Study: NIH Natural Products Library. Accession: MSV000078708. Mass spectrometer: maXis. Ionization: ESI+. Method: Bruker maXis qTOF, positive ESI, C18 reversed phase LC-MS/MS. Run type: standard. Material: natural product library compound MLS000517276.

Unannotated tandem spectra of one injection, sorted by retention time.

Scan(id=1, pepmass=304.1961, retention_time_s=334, mz_array=np.array([94.9575, 112.9922, 121.0694, 145.0617, 156.9555, 159.1172, 182.1058, 184.1068, 187.1220, 202.1634, 212.2378, 213.2370, 222.9713, 245.0630, 245.9892, 246.9172, 274.8587]), intensity_array=np.array([19, 22, 19, 23, 8, 18, 10, 27, 23, 4, 100, 12, 18, 24, 31, 16, 20]))

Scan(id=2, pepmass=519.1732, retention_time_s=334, mz_array=np.array([143.0158, 145.0234, 153.0677, 183.0067, 198.9530, 242.0315, 251.1856, 280.0469, 294.0224, 305.0793, 332.8549, 415.1724, 417.2798, 437.1933, 447.2758, 475.7004, 482.8242, 486.0570]), intensity_array=np.array([100, 87, 75, 73, 89, 67, 87, 75, 98, 60, 64, 67, 84, 76, 65, 75, 73, 82]))

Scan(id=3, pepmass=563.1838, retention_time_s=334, mz_array=np.array([127.8610, 192.1760, 226.9594, 237.7652, 242.9179, 318.3470, 336.9926, 337.0971, 337.1310, 338.1110, 339.2543, 339.2841, 423.8018, 436.8147, 451.1524, 500.2530, 561.3650, 561.3980]), intensity_array=np.array([100, 62, 75, 67, 53, 82, 73, 80, 75, 75, 87, 80, 53, 76, 55, 47, 69, 96]))

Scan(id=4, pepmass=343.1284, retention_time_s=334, mz_array=np.array([112.9626, 175.9149, 186.1269, 196.8504, 202.7609, 206.8819, 209.0091, 217.9565, 224.0693, 240.2575, 282.2828, 316.1774]), intensity_array=np.array([67, 9, 57, 100, 41, 50, 63, 19, 56, 22, 24, 50]))

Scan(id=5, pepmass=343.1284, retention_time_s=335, mz_array=np.array([107.1009, 144.9635, 197.0515, 227.1034, 238.8036, 240.2328, 252.2324, 297.1259, 307.9994, 339.3753, 341.3875]), intensity_array=np.array([76, 67, 52, 83, 74, 100, 11, 76, 78, 52, 48]))

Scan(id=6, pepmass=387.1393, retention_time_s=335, mz_array=np.array([109.1039, 195.2091, 207.1287, 212.7664, 215.1040, 217.1199, 224.1199, 236.8485, 269.2551, 270.2521, 294.0941, 322.9408, 327.1642, 341.2515, 360.1426, 371.2329, 375.1931]), intensity_array=np.array([63, 31, 48, 52, 81, 100, 87, 100, 70, 81, 39, 85, 78, 59, 52, 83, 67]))

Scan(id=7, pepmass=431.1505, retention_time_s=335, mz_array=np.array([108.0856, 110.0602, 121.9359, 134.0671, 136.9259, 258.0356, 282.1992, 285.0080, 305.1940, 311.2879, 312.2965, 343.1365, 348.7038, 357.1274, 399.2329, 411.3530, 426.3830, 428.7740]), intensity_array=np.array([53, 55, 8, 78, 65, 100, 53, 33, 50, 77, 60, 48, 28, 72, 8, 35, 63, 32]))

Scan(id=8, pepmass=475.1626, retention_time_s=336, mz_array=np.array([117.0670, 134.9974, 217.0466, 241.1654, 268.2926, 274.9313, 302.9832, 307.0291, 338.0237, 343.0775, 365.1950, 399.6665, 404.1552, 410.9212, 423.1671, 468.8321, 472.4028, 473.3246]), intensity_array=np.array([78, 62, 100, 53, 58, 37, 69, 42, 39, 55, 36, 36, 52, 58, 59, 28, 56, 39]))

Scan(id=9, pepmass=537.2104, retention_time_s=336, mz_array=np.array([136.8444, 160.0374, 239.8721, 255.1854, 265.0555, 279.0919, 307.2385, 326.0743, 355.1706, 357.1425, 364.8908, 369.2086, 370.2014, 488.7990, 523.2861, 528.5898, 534.3527, 535.3280]), intensity_array=np.array([100, 49, 49, 67, 71, 57, 57, 59, 67, 51, 51, 57, 62, 52, 71, 68, 54, 76]))

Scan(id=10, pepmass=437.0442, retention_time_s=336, mz_array=np.array([107.0911, 133.0638, 159.1095, 253.1420, 276.1041, 281.0737, 284.8770, 287.1119, 290.1449, 303.1046, 312.1524, 335.1494, 349.8755, 353.1218, 372.1423, 373.1528, 376.1615, 419.1603]), intensity_array=np.array([65, 100, 67, 49, 62, 58, 52, 45, 39, 45, 51, 65, 62, 41, 59, 43, 45, 43]))

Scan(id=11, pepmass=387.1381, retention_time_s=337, mz_array=np.array([143.8776, 152.0647, 177.9667, 202.8715, 219.1511, 270.2554, 308.0868, 384.2879, 385.1233, 385.2600]), intensity_array=np.array([56, 60, 100, 85, 92, 50, 84, 74, 53, 60]))

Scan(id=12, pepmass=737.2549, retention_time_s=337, mz_array=np.array([104.9919, 208.9142, 255.2076, 257.0136, 262.8696, 289.1050, 315.0919, 326.2217, 357.1349, 413.2525, 423.9290, 437.1751, 443.1772, 446.3882, 516.8361, 537.3827, 734.3221, 735.4951]), intensity_array=np.array([76, 72, 64, 73, 57, 63, 73, 69, 55, 79, 84, 67, 54, 54, 73, 73, 58, 100]))

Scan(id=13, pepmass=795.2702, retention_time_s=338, mz_array=np.array([129.9921, 248.8728, 305.3055, 357.1615, 360.8534, 365.1306, 440.1450, 466.8608, 480.1911, 500.2038, 580.2615, 588.0445, 589.7881, 601.9189, 642.1354, 690.9780, 709.2141, 793.4166]), intensity_array=np.array([94, 65, 65, 67, 69, 67, 85, 60, 73, 62, 58, 79, 60, 67, 100, 60, 63, 60]))

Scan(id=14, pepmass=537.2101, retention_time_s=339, mz_array=np.array([109.1040, 126.8974, 174.8975, 175.9625, 199.9875, 215.9485, 222.0748, 226.9295, 228.7832, 243.9396, 257.0583, 276.1373, 292.9034, 369.2133, 407.0694, 421.0491, 472.0266, 520.6898]), intensity_array=np.array([59, 79, 69, 71, 59, 59, 51, 67, 64, 59, 50, 60, 54, 49, 63, 51, 100, 61]))

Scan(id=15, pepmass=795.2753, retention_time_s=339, mz_array=np.array([122.0591, 129.1040, 190.9585, 227.9050, 278.1816, 323.1161, 361.2314, 375.2087, 380.8695, 408.3192, 422.8847, 449.1215, 542.1562, 586.0575, 652.3987, 661.4583, 677.0020, 694.4978]), intensity_array=np.array([93, 68, 57, 77, 59, 73, 64, 96, 62, 100, 73, 86, 61, 57, 75, 57, 73, 62]))

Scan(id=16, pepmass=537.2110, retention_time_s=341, mz_array=np.array([148.8447, 154.0566, 184.9503, 240.1279, 242.1925, 265.8725, 266.1387, 291.0710, 304.0823, 311.1298, 343.1290, 344.8787, 355.0353, 373.1180, 383.4571, 507.9162, 513.6152, 521.3708]), intensity_array=np.array([36, 50, 41, 47, 55, 43, 48, 46, 38, 55, 46, 40, 40, 36, 41, 36, 100, 40]))

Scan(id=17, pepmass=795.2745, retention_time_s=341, mz_array=np.array([210.0952, 278.2113, 297.1704, 313.1165, 343.1695, 371.0909, 392.0560, 413.9039, 526.9481, 622.1046, 696.4550, 702.0917, 723.7353, 740.9649, 750.3616, 763.7615, 767.0708, 793.5110]), intensity_array=np.array([64, 54, 100, 56, 80, 77, 61, 66, 59, 59, 54, 61, 57, 66, 62, 57, 64, 82]))

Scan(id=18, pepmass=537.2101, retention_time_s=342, mz_array=np.array([130.0760, 135.0830, 136.9492, 169.1004, 198.9783, 229.1083, 232.1277, 255.1631, 271.1297, 311.1332, 315.1590, 322.1794, 326.8798, 343.1439, 369.2244, 395.1078, 432.4746, 440.7461]), intensity_array=np.array([77, 66, 79, 75, 75, 89, 68, 70, 79, 77, 75, 80, 77, 96, 71, 80, 75, 100]))

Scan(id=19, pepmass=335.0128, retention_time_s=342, mz_array=np.array([131.9142, 156.9605, 193.0959, 201.0556, 203.0325, 204.0355, 205.0459, 262.7889, 267.7842, 278.0886, 279.0719, 285.0920, 292.1893, 305.0797, 307.0877, 317.1226, 320.1250, 333.1636]), intensity_array=np.array([8, 8, 8, 8, 28, 11, 7, 8, 9, 8, 8, 8, 7, 100, 8, 13, 13, 8]))

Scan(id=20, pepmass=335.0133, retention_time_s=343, mz_array=np.array([99.9196, 128.9547, 133.1032, 164.9233, 171.2188, 189.0243, 200.0483, 203.0352, 204.0343, 247.0734, 278.0800, 288.0972, 291.0742, 302.0943, 303.1017, 305.0804, 306.0822, 317.1268]), intensity_array=np.array([6, 7, 6, 6, 6, 8, 9, 43, 10, 6, 6, 7, 8, 9, 9, 100, 18, 10]))

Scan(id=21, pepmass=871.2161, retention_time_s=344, mz_array=np.array([158.9665, 175.9016, 190.1067, 226.9503, 267.8004, 309.2194, 357.1119, 437.2023, 454.1670, 532.8718, 537.3990, 538.3975, 539.3898, 583.7656, 660.8588, 672.2144, 715.6940, 867.5459]), intensity_array=np.array([14, 11, 12, 13, 11, 14, 100, 13, 11, 11, 52, 16, 13, 11, 11, 12, 12, 11]))

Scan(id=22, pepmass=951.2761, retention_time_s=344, mz_array=np.array([163.0373, 192.9464, 252.0410, 258.8914, 268.9611, 348.9860, 351.0153, 372.1612, 421.0037, 437.1929, 437.9507, 438.1975, 438.3190, 537.3931, 538.3834, 541.0969, 747.2461, 763.5853]), intensity_array=np.array([34, 39, 33, 46, 33, 32, 35, 38, 33, 55, 42, 32, 43, 100, 62, 32, 35, 35]))

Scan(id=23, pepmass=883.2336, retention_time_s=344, mz_array=np.array([131.0082, 144.9250, 150.9744, 329.2118, 331.0235, 421.3386, 439.7519, 455.3469, 470.1945, 487.0181, 537.3862, 580.0976, 598.2371, 606.8059, 639.0214, 659.0795, 743.1279, 763.0024]), intensity_array=np.array([38, 33, 33, 34, 31, 36, 33, 30, 41, 53, 100, 33, 34, 34, 39, 36, 38, 35]))

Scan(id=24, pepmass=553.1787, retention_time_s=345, mz_array=np.array([162.9636, 192.9574, 238.0780, 277.1730, 294.9203, 311.3016, 324.9500, 357.1457, 360.8564, 380.1628, 380.8306, 405.0995, 448.8087, 451.4901, 485.2889, 509.3073, 517.3563, 551.3091]), intensity_array=np.array([70, 70, 92, 58, 94, 64, 100, 83, 58, 70, 75, 60, 58, 68, 89, 62, 74, 58]))

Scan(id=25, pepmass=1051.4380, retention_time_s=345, mz_array=np.array([122.9201, 129.0451, 232.9620, 369.2066, 404.9313, 437.1874, 459.6846, 537.1574, 537.2819, 537.3932, 537.9926, 538.3961, 539.3958, 555.2039, 796.0970, 884.5283, 899.5076, 923.0588]), intensity_array=np.array([6, 5, 5, 5, 5, 5, 6, 5, 5, 100, 7, 31, 11, 7, 5, 6, 6, 5]))

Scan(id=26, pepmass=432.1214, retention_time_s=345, mz_array=np.array([98.9836, 111.0059, 217.0903, 226.9591, 244.1600, 252.1862, 278.1779, 282.8713, 293.1491, 297.2662, 311.3086, 333.1814, 333.2141, 343.2762, 351.1941, 371.2018, 388.2729, 389.1444]), intensity_array=np.array([100, 35, 51, 44, 42, 58, 44, 58, 49, 33, 41, 32, 43, 37, 47, 46, 42, 42]))

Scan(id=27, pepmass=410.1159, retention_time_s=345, mz_array=np.array([102.0656, 132.1016, 165.0894, 172.1131, 176.1048, 249.1078, 259.8704, 284.0072, 343.1250, 385.1696]), intensity_array=np.array([100, 65, 77, 72, 58, 53, 68, 47, 47, 57]))

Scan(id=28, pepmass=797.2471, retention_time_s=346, mz_array=np.array([240.9580, 245.8516, 290.9858, 343.1284, 365.2744, 369.1454, 371.1596, 408.1818, 519.1369, 550.7718, 662.4507, 690.4169, 726.2534, 752.3412, 773.7822, 780.4344, 794.5545, 795.5431]), intensity_array=np.array([47, 31, 39, 30, 69, 46, 29, 49, 42, 36, 29, 39, 49, 50, 48, 33, 28, 100]))

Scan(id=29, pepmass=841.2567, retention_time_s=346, mz_array=np.array([132.9860, 162.0198, 226.9543, 237.0443, 256.1875, 291.9304, 298.1556, 311.6845, 325.2011, 325.2406, 339.9288, 382.8607, 409.9288, 481.0846, 534.5682, 537.4053, 538.4052, 753.4990]), intensity_array=np.array([34, 39, 52, 43, 35, 42, 31, 31, 37, 42, 36, 48, 32, 41, 42, 76, 100, 32]))

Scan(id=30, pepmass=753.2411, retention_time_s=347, mz_array=np.array([199.0990, 221.2449, 288.9256, 293.8449, 316.1525, 328.6525, 343.1392, 357.1423, 369.1534, 418.2926, 435.2354, 458.8490, 537.3990, 538.3802, 565.1294, 633.6897, 711.3508, 746.9581]), intensity_array=np.array([75, 73, 54, 63, 52, 57, 76, 52, 100, 52, 58, 66, 69, 63, 57, 54, 70, 69]))

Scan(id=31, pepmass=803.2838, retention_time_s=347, mz_array=np.array([135.0010, 177.0279, 224.0602, 233.0838, 268.8535, 289.1567, 329.2300, 343.1344, 411.2964, 421.7964, 536.5676, 537.3910, 538.3982, 538.9029, 539.3942, 539.4492, 540.3824, 677.0429]), intensity_array=np.array([8, 8, 9, 8, 8, 11, 10, 11, 8, 8, 9, 100, 55, 8, 27, 8, 12, 8]))

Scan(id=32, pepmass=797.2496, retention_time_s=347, mz_array=np.array([161.0183, 161.9364, 234.0754, 279.8370, 281.0969, 311.0105, 340.9977, 358.1472, 382.9467, 388.1599, 447.9072, 523.8642, 538.3856, 560.7426, 595.7961, 794.5274, 795.5430, 795.7047]), intensity_array=np.array([29, 27, 40, 31, 28, 35, 29, 40, 29, 35, 35, 27, 26, 35, 29, 27, 100, 32]))

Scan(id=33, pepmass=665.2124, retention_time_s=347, mz_array=np.array([145.9476, 156.9480, 223.1347, 253.0532, 270.0950, 315.1412, 350.8178, 358.1472, 363.1553, 371.1638, 402.3167, 409.1760, 428.1889, 429.0872, 516.1985, 580.6300, 594.7230, 596.7924]), intensity_array=np.array([69, 73, 80, 65, 73, 92, 78, 71, 100, 69, 92, 90, 73, 71, 67, 73, 86, 73]))

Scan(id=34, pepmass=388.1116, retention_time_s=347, mz_array=np.array([121.1000, 133.0640, 156.0939, 200.9427, 212.9202, 241.1127, 253.0912, 283.2567, 300.8977, 338.9097, 342.1674, 348.1724, 351.2243]), intensity_array=np.array([73, 100, 84, 86, 45, 71, 20, 90, 69, 20, 65, 86, 55]))

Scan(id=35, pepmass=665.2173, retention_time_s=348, mz_array=np.array([194.9032, 289.1488, 309.6956, 310.8701, 321.1369, 343.1415, 388.4580, 417.8937, 455.0115, 469.0818, 483.4320, 489.9743, 495.9885, 535.4801, 555.9362, 566.6207, 570.3885, 572.9725]), intensity_array=np.array([36, 37, 56, 100, 36, 38, 39, 41, 40, 43, 44, 63, 38, 39, 49, 58, 40, 51]))

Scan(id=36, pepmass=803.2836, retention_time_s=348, mz_array=np.array([289.1541, 536.5214, 537.3935, 538.3981, 539.3975]), intensity_array=np.array([10, 4, 100, 28, 20]))

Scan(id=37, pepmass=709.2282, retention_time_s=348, mz_array=np.array([135.0182, 263.9516, 274.1430, 324.2008, 348.9117, 350.0912, 351.1832, 382.7870, 419.1030, 467.0581, 471.8620, 538.4189, 541.1089, 577.9187, 592.5359, 644.1484, 668.9008, 707.4524]), intensity_array=np.array([79, 72, 100, 62, 66, 69, 69, 64, 70, 79, 57, 64, 64, 61, 66, 66, 75, 93]))

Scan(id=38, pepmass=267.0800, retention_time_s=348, mz_array=np.array([98.9681, 98.9851, 102.9665, 105.0673, 106.9217, 139.0651, 172.0767, 183.1062, 197.1017, 197.9772, 221.1087, 237.1149, 251.8926]), intensity_array=np.array([22, 100, 15, 13, 8, 15, 17, 15, 16, 17, 20, 6, 8]))

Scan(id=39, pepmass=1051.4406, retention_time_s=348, mz_array=np.array([107.9676, 209.0004, 468.8319, 537.3924, 538.3947, 539.3953, 540.3992, 769.1669]), intensity_array=np.array([4, 4, 5, 100, 29, 17, 7, 4]))

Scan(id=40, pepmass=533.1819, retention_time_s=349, mz_array=np.array([103.1260, 115.0194, 118.0725, 155.1033, 192.9824, 195.8852, 240.9211, 242.9239, 273.9057, 274.8882, 347.8158, 427.2831, 471.2481, 472.6533, 482.7057, 486.6843, 491.5658, 499.5762]), intensity_array=np.array([83, 79, 54, 60, 100, 67, 67, 64, 57, 54, 57, 65, 62, 89, 86, 64, 73, 57]))

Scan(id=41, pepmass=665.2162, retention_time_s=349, mz_array=np.array([135.0043, 138.9454, 184.7905, 222.9146, 242.2853, 281.0768, 312.8769, 329.1540, 358.1508, 391.3030, 404.8554, 407.1894, 437.0474, 446.8125, 495.0491, 537.3982, 539.6468, 548.3086]), intensity_array=np.array([84, 100, 69, 79, 71, 95, 76, 69, 64, 64, 69, 67, 65, 71, 83, 65, 65, 83]))

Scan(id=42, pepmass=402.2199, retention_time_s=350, mz_array=np.array([131.0948, 163.0780, 226.1713, 229.0298, 282.1255, 283.1728, 283.2618, 283.3068, 283.8168, 283.9201, 284.2676, 285.2699, 291.2202, 295.2179, 319.2458, 323.2481, 342.0605, 386.2330]), intensity_array=np.array([13, 12, 11, 7, 8, 8, 100, 5, 6, 6, 27, 9, 9, 7, 5, 15, 7, 8]))

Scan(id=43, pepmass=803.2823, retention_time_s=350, mz_array=np.array([122.9709, 134.9996, 156.9853, 171.0157, 216.9907, 244.9226, 289.1420, 369.2068, 371.0217, 399.8213, 411.1428, 517.1392, 537.3948, 538.4066, 539.3995, 540.4020, 542.1926, 595.2518]), intensity_array=np.array([18, 14, 16, 15, 15, 14, 14, 16, 18, 20, 18, 17, 100, 64, 39, 13, 14, 15]))

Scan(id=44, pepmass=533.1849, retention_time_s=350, mz_array=np.array([158.9639, 170.0929, 175.9807, 244.8758, 262.8951, 289.1520, 297.0922, 313.1091, 350.0388, 369.1339, 370.1135, 373.0484, 373.8330, 391.1769, 427.8055, 458.2391, 499.0095, 519.2729]), intensity_array=np.array([85, 87, 83, 80, 83, 81, 80, 85, 87, 80, 91, 81, 81, 80, 100, 81, 83, 87]))

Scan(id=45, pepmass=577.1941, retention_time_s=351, mz_array=np.array([146.0725, 150.9792, 203.0555, 240.9549, 240.9827, 242.9641, 309.1702, 319.2527, 327.3185, 357.1570, 371.1672, 387.3875, 400.1913, 409.1515, 410.1545, 416.2635, 503.8646, 574.1970]), intensity_array=np.array([75, 46, 51, 43, 65, 62, 37, 39, 49, 35, 37, 51, 46, 100, 56, 49, 44, 48]))

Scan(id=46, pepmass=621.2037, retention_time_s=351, mz_array=np.array([170.9271, 217.0869, 222.9680, 240.9518, 241.9693, 242.9579, 247.8998, 304.8947, 343.1324, 350.9442, 391.1493, 406.9362, 487.0793, 490.5732, 538.4031, 589.7336, 618.3469, 619.3916]), intensity_array=np.array([39, 41, 53, 37, 44, 100, 52, 47, 45, 40, 39, 38, 51, 41, 53, 52, 41, 56]))

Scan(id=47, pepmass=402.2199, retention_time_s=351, mz_array=np.array([95.0893, 120.1032, 134.9718, 158.0994, 174.1557, 200.1476, 219.0329, 252.8915, 258.9024, 262.1115, 283.1291, 283.2619, 284.2655, 285.2596, 289.9038, 299.0602, 343.1360, 367.9419]), intensity_array=np.array([27, 25, 15, 30, 24, 29, 23, 26, 21, 23, 16, 100, 17, 15, 20, 22, 21, 21]))

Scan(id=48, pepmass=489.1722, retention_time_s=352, mz_array=np.array([117.0948, 128.9501, 163.0702, 183.1060, 190.0462, 259.9473, 270.9425, 302.0792, 319.3237, 360.2176, 391.1925, 402.1593, 416.3689, 419.1860, 454.2090, 460.3076, 475.7778, 484.3290]), intensity_array=np.array([74, 89, 69, 67, 78, 91, 100, 67, 78, 69, 94, 69, 69, 74, 83, 81, 78, 72]))

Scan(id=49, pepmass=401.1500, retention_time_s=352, mz_array=np.array([130.9625, 141.8790, 191.8503, 205.1424, 214.9256, 254.1844, 261.1328, 262.1114, 268.7194, 271.3390, 283.2650, 284.2758, 302.1000, 342.1633, 369.6885, 377.4280, 385.2320, 396.8617]), intensity_array=np.array([34, 34, 36, 33, 30, 49, 39, 52, 33, 40, 100, 36, 45, 50, 41, 33, 46, 37]))

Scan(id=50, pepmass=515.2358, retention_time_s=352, mz_array=np.array([104.9999, 107.9613, 115.0218, 143.0183, 144.0271, 144.0804, 161.0282, 176.0677, 238.0196, 250.1800, 317.7111, 330.8277, 343.1286, 346.9549, 397.1512, 424.0798, 444.1615, 513.3079]), intensity_array=np.array([30, 41, 32, 100, 43, 56, 40, 26, 28, 43, 47, 34, 30, 33, 27, 35, 27, 40]))

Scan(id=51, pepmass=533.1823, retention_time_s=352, mz_array=np.array([147.1209, 149.0145, 165.0561, 173.8118, 270.8475, 302.8961, 328.1543, 357.1306, 369.2027, 371.0636, 398.8864, 444.0944, 497.0434, 510.8803, 515.3120, 519.0233, 524.7385, 531.3012]), intensity_array=np.array([89, 100, 86, 79, 65, 49, 67, 63, 68, 44, 67, 49, 63, 88, 53, 82, 47, 68]))

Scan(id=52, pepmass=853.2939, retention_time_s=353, mz_array=np.array([159.1195, 214.9665, 231.9909, 336.1450, 337.1894, 338.2354, 339.1328, 343.1364, 347.4036, 372.1877, 401.9130, 531.0902, 533.7400, 538.3964, 583.9767, 675.9823, 850.0189, 850.5461]), intensity_array=np.array([100, 63, 58, 73, 66, 66, 82, 71, 63, 76, 77, 87, 58, 66, 71, 76, 61, 73]))

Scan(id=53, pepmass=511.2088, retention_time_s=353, mz_array=np.array([115.0211, 125.0030, 143.0206, 161.0155, 187.1517, 198.1450, 275.9482, 337.0323, 352.0710, 357.1350, 360.0325, 387.2425, 437.1635, 437.2051, 446.3201, 446.5304]), intensity_array=np.array([100, 39, 65, 43, 39, 30, 25, 28, 5, 36, 26, 31, 32, 39, 25, 5]))

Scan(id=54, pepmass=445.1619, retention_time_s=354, mz_array=np.array([136.9235, 164.9310, 184.1067, 198.0080, 244.1850, 246.1358, 269.9771, 276.1303, 319.1960, 321.1262, 357.1309, 365.1546, 365.2327, 376.1495, 383.1583, 419.1729, 437.1766, 443.2773]), intensity_array=np.array([90, 90, 96, 100, 90, 81, 77, 96, 81, 62, 88, 63, 62, 65, 88, 71, 71, 62]))

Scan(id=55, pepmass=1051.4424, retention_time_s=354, mz_array=np.array([537.3940, 538.3965, 539.3973]), intensity_array=np.array([100, 32, 13]))

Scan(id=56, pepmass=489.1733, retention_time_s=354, mz_array=np.array([150.9940, 155.0835, 237.1363, 240.1216, 271.9724, 273.1026, 274.9146, 276.1204, 291.0369, 321.1083, 341.0527, 365.1456, 366.1538, 371.1444, 373.1601, 373.1909, 419.1821, 431.9943]), intensity_array=np.array([52, 55, 65, 75, 48, 85, 48, 57, 88, 67, 58, 62, 97, 55, 70, 65, 100, 67]))

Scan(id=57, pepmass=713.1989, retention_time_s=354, mz_array=np.array([155.0711, 169.0822, 171.0651, 199.1466, 287.1409, 369.1495, 371.1593, 376.1990, 400.9524, 407.1814, 417.1982, 429.8459, 435.2128, 521.1298, 562.6857, 585.2188, 647.5725, 665.3279]), intensity_array=np.array([58, 64, 86, 57, 50, 53, 65, 53, 66, 100, 51, 55, 58, 65, 51, 84, 54, 58]))

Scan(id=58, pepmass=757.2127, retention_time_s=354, mz_array=np.array([107.9717, 240.1957, 242.0682, 313.2396, 339.1661, 340.8763, 351.0153, 357.1046, 374.7843, 404.9155, 409.1879, 418.2029, 440.8272, 479.8895, 537.3652, 579.1871, 604.0929, 671.4200]), intensity_array=np.array([100, 90, 88, 80, 98, 84, 84, 84, 78, 84, 71, 75, 67, 75, 73, 100, 67, 90]))

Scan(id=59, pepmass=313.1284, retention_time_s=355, mz_array=np.array([129.0677, 135.0783, 223.1317, 227.0522, 309.8742]), intensity_array=np.array([100, 72, 93, 59, 26]))

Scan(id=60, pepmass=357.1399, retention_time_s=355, mz_array=np.array([104.8593, 127.1103, 157.1026, 166.9616, 189.9613, 213.1003, 233.9109, 260.9208, 264.8289, 334.1196]), intensity_array=np.array([100, 84, 91, 70, 87, 57, 52, 55, 79, 96]))

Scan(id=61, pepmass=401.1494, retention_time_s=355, mz_array=np.array([133.0629, 151.0723, 214.9842, 241.3012, 256.7773, 269.2027, 283.2622, 284.2661, 341.1630]), intensity_array=np.array([67, 52, 55, 40, 20, 37, 100, 43, 20]))

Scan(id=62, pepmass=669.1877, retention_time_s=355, mz_array=np.array([129.9874, 130.9877, 159.1146, 199.0961, 229.1112, 251.0278, 261.0912, 273.1422, 331.1829, 364.0091, 371.1713, 372.1697, 537.4092, 557.3120, 571.4109, 604.0294, 614.7250, 665.4820]), intensity_array=np.array([54, 58, 51, 58, 59, 53, 71, 51, 62, 66, 57, 55, 100, 54, 49, 54, 59, 50]))

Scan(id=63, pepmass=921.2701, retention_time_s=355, mz_array=np.array([268.0023, 342.9299, 380.1670, 407.1789, 408.1876, 409.1877, 453.9384, 537.3927, 538.3907, 539.3926, 545.9744, 563.9485, 565.9683, 664.9943, 676.7372, 677.9923, 789.9806, 790.9866]), intensity_array=np.array([8, 8, 9, 100, 13, 12, 14, 55, 15, 9, 9, 8, 20, 8, 9, 10, 15, 9]))

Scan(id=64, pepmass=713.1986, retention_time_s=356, mz_array=np.array([164.0988, 175.0342, 198.0584, 226.9498, 246.0952, 318.3077, 329.1938, 348.8857, 357.1535, 407.1671, 435.2228, 442.1383, 445.9590, 511.2588, 537.3930, 621.7272, 648.7532, 703.5742]), intensity_array=np.array([57, 68, 55, 57, 57, 71, 65, 66, 100, 68, 60, 60, 69, 55, 72, 78, 55, 60]))

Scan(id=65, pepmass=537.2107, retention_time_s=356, mz_array=np.array([127.0385, 143.0121, 179.0833, 200.9820, 201.1231, 202.1207, 261.1228, 293.2070, 318.0661, 325.8654, 331.2117, 332.2013, 341.2180, 369.2101, 371.1541, 372.1841, 445.1396, 535.3369]), intensity_array=np.array([70, 71, 71, 100, 58, 64, 46, 54, 61, 54, 45, 48, 55, 52, 41, 72, 45, 67]))

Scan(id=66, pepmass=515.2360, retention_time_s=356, mz_array=np.array([105.0047, 115.0239, 117.0023, 133.0871, 143.0177, 144.0183, 145.0088, 161.0242, 174.9920, 209.0894, 209.1182, 262.8467, 273.0499, 371.1472, 383.1490, 471.1226, 512.3256, 513.2766]), intensity_array=np.array([41, 100, 41, 36, 92, 36, 28, 51, 34, 22, 23, 37, 26, 35, 28, 36, 41, 28]))

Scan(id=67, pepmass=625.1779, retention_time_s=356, mz_array=np.array([127.0408, 156.0734, 186.0887, 216.9202, 268.8239, 271.1884, 274.9541, 287.1418, 289.1486, 315.2187, 347.1664, 371.1711, 561.9681, 565.1147, 590.8024, 611.9644, 622.3920, 623.3954]), intensity_array=np.array([66, 73, 61, 68, 63, 77, 68, 65, 65, 79, 79, 87, 77, 69, 100, 74, 98, 68]))

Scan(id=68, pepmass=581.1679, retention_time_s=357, mz_array=np.array([98.9807, 107.8435, 142.0119, 142.0688, 155.0685, 171.0643, 186.0941, 218.0885, 233.1930, 242.9579, 243.1131, 243.9330, 259.1234, 341.9132, 401.6898, 459.4158, 522.3297, 536.9683]), intensity_array=np.array([47, 48, 47, 45, 45, 100, 48, 45, 45, 52, 48, 45, 51, 62, 47, 47, 47, 61]))

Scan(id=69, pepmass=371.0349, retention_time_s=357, mz_array=np.array([119.0824, 190.1258, 203.0782, 236.1657, 268.2433, 269.2744, 283.2598, 327.1997, 368.4269]), intensity_array=np.array([79, 81, 100, 96, 56, 75, 69, 62, 44]))

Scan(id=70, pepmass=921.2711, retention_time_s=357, mz_array=np.array([135.0008, 161.0283, 262.1856, 265.9437, 357.1533, 407.1850, 417.7144, 454.9051, 537.3885, 537.4573, 538.3930, 539.4168, 566.9424, 658.0220, 677.9885, 681.0981, 789.9728, 915.9977]), intensity_array=np.array([37, 42, 47, 34, 36, 59, 37, 40, 100, 40, 50, 36, 40, 38, 91, 34, 94, 40]))

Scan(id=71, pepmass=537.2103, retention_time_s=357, mz_array=np.array([115.8425, 127.0339, 129.0585, 155.0684, 156.0688, 171.1170, 198.9695, 271.1544, 276.0238, 302.8856, 358.8815, 365.1866, 421.2441, 425.2117, 505.3172, 506.3199, 523.3304, 534.3304]), intensity_array=np.array([60, 56, 61, 100, 73, 69, 60, 95, 60, 57, 63, 77, 57, 72, 71, 76, 57, 81]))

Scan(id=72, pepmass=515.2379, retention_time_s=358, mz_array=np.array([107.9633, 111.1128, 115.0224, 117.0129, 121.0626, 128.1512, 133.0869, 143.0154, 161.0281, 172.1208, 185.0934, 197.0259, 234.1846, 294.0253, 405.1513, 405.2434, 483.3044, 513.3543]), intensity_array=np.array([30, 29, 30, 26, 23, 31, 34, 100, 23, 30, 27, 27, 28, 33, 50, 38, 32, 26]))

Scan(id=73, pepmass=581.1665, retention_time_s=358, mz_array=np.array([135.0018, 187.0863, 188.9447, 199.0902, 200.0997, 226.1591, 227.1801, 229.1109, 236.1563, 236.9951, 243.1191, 259.1168, 290.9075, 380.0694, 457.4643, 492.9341, 527.5641, 559.9407]), intensity_array=np.array([100, 95, 73, 76, 69, 76, 73, 82, 80, 76, 84, 69, 76, 73, 71, 71, 82, 76]))

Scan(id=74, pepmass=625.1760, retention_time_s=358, mz_array=np.array([107.0718, 173.9377, 199.0874, 200.0940, 268.8237, 269.0685, 301.8923, 357.1478, 358.1531, 371.1647, 372.1876, 405.1673, 427.1509, 505.0801, 538.4014, 621.4266, 622.4114, 623.4048]), intensity_array=np.array([64, 91, 75, 75, 70, 82, 61, 96, 84, 73, 93, 75, 64, 70, 77, 66, 100, 84]))
